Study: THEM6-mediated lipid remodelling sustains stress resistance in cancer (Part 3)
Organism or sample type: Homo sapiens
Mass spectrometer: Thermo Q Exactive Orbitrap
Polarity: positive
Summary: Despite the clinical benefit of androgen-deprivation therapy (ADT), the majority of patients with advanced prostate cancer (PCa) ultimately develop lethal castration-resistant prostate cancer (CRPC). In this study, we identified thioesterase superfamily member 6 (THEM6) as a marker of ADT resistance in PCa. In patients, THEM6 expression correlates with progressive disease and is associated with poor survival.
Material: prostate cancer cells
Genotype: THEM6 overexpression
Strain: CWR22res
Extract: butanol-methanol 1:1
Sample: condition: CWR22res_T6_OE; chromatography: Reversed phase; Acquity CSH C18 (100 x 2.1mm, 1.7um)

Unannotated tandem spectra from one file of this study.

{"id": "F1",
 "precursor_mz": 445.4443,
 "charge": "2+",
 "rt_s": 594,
 "Mz": [75.589, 91.292, 128.090, 144.911, 261.404, 268.300, 336.289, 341.350, 445.443, 465.022, 678.590],
 "h": [9, 11, 10, 9, 10, 20, 20, 13, 100, 11, 11]}

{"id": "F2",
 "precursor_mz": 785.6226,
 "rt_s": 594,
 "Mz": [86.096, 146.981, 184.073, 185.076, 602.518, 726.515],
 "h": [3, 6, 100, 2, 4, 3]}

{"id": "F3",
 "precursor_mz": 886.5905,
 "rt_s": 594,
 "Mz": [75.337, 89.313, 91.292, 104.314, 112.922, 141.788, 152.482, 184.073, 788.607],
 "h": [4, 4, 5, 4, 5, 4, 5, 100, 18]}

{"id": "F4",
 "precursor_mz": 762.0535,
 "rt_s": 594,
 "Mz": [184.073],
 "h": [100]}

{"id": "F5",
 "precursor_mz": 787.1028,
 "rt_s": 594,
 "Mz": [72.983, 86.096, 146.982, 177.048, 184.073, 185.077, 455.542, 485.989, 627.528],
 "h": [2, 3, 7, 3, 100, 11, 3, 3, 3]}

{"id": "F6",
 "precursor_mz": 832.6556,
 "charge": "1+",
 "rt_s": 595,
 "Mz": [63.081, 80.905, 118.859, 120.993, 148.050, 169.805, 184.073, 263.179, 350.161, 384.693, 388.467, 455.855, 491.966, 745.228, 788.610],
 "h": [6, 6, 7, 7, 8, 7, 100, 8, 8, 7, 8, 8, 10, 9, 27]}

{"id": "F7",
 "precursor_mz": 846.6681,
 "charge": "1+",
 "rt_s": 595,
 "Mz": [100.951, 164.926, 184.073, 209.077, 388.710, 394.317, 788.609],
 "h": [7, 7, 100, 8, 7, 8, 17]}

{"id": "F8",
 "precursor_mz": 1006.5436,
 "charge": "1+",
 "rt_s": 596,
 "Mz": [104.071, 164.988, 638.145, 751.515, 810.599],
 "h": [19, 19, 20, 39, 100]}

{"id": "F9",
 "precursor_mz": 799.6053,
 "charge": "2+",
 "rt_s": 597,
 "Mz": [146.981, 184.073, 185.076, 605.550, 627.529, 628.538, 751.522, 752.524, 788.613, 789.620, 810.440, 810.596, 811.601],
 "h": [8, 100, 4, 5, 18, 4, 22, 5, 37, 9, 2, 63, 14]}

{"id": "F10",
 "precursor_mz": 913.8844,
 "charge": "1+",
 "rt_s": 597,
 "Mz": [124.958, 184.073, 341.352, 627.575, 673.106, 734.442, 772.255, 838.866],
 "h": [33, 70, 100, 56, 31, 29, 33, 31]}

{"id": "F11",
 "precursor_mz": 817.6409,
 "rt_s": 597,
 "Mz": [58.915, 70.101, 84.874, 184.073, 185.076, 186.077, 187.081, 260.154, 264.268, 378.130, 660.663, 817.632],
 "h": [2, 2, 2, 100, 36, 21, 3, 3, 2, 3, 3, 10]}

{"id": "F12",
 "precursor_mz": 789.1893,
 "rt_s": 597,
 "Mz": [184.073, 185.076],
 "h": [100, 12]}
